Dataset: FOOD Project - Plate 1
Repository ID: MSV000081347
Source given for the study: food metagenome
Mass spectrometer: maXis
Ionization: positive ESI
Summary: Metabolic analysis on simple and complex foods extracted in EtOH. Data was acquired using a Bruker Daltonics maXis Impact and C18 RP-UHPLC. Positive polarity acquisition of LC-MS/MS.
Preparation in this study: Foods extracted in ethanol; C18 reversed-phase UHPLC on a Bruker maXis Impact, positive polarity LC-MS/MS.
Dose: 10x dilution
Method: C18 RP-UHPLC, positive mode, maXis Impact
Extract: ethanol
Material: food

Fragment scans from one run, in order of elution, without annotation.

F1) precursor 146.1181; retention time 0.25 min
strong (>30%): 87.0456 146.1181
medium (5-30%): 84.0456
weak (<5%): 58.0705 60.0841 88.0486 105.0553

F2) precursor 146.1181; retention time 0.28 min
strong (>30%): 87.0452 146.1178
medium (5-30%): 60.0839 84.0460 88.0490
weak (<5%): 58.0706 72.0825 85.0308 102.0554

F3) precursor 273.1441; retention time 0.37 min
strong (>30%): 214.1313 273.1451
medium (5-30%): 155.9748 165.1026 172.0949 173.9860 183.1123 185.0943 199.1082 211.1106 212.1161 213.1222 215.1326 258.1210

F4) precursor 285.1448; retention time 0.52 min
strong (>30%): 197.0925 241.0816 285.1450
medium (5-30%): 138.0547 149.0709 153.0397 161.0715 195.1178 198.0950 211.1093 226.1309 239.1052 242.0804 270.1227

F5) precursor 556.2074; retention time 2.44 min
strong (>30%): 184.0919 435.1324 512.2198 513.2182
medium (5-30%): 154.1340 185.0967 186.1026 333.0986 376.1204 377.1252 391.1056 436.1355 451.1275 514.2252

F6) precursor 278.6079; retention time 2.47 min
strong (>30%): 126.0249 159.0554 170.0747 185.0974 205.0606
medium (5-30%): 127.0324 149.0505 149.0730 156.0929 161.0721 163.0599 237.0854 251.0694 266.0900

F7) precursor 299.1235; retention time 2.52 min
strong (>30%): 136.0650 175.0868 177.1030 193.0969 203.0820 235.1075
medium (5-30%): 137.0684 149.0707 162.0802 176.0902 177.0670 195.1125 221.0894 249.0870

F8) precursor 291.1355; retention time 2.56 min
strong (>30%): 232.1207
medium (5-30%): 186.0915 204.1023 215.0952 216.1033 230.1074 231.1110 233.1246 276.1137 291.1319
weak (<5%): 203.0947 214.0900 258.0984

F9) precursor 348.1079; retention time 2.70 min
strong (>30%): 233.0929 279.0972 293.0458 311.0573 323.0548 329.1349 341.0655
medium (5-30%): 187.0865 205.0976 211.0732 237.0539 249.0540 253.1199 281.0435

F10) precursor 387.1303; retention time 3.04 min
strong (>30%): 313.0921 328.1178 372.1051 387.1313
medium (5-30%): 285.1010 310.1051 311.0771 314.0985 327.1148 329.1207 357.0829 373.1087
weak (<5%): 312.0787 328.0607

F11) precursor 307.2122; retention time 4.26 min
strong (>30%): 137.0088 153.0037 155.0190 171.0145
medium (5-30%): 121.0146 138.0083 139.0210 172.0153 173.0130 223.1162 239.1111
weak (<5%): 84.9601 156.0748 157.0147

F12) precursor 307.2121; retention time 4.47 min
strong (>30%): 137.0094 153.0029 155.0191 171.0140
medium (5-30%): 121.0151 139.0230 154.0050 156.9965 172.0163 173.0128 223.1182 239.1176
weak (<5%): 214.9489
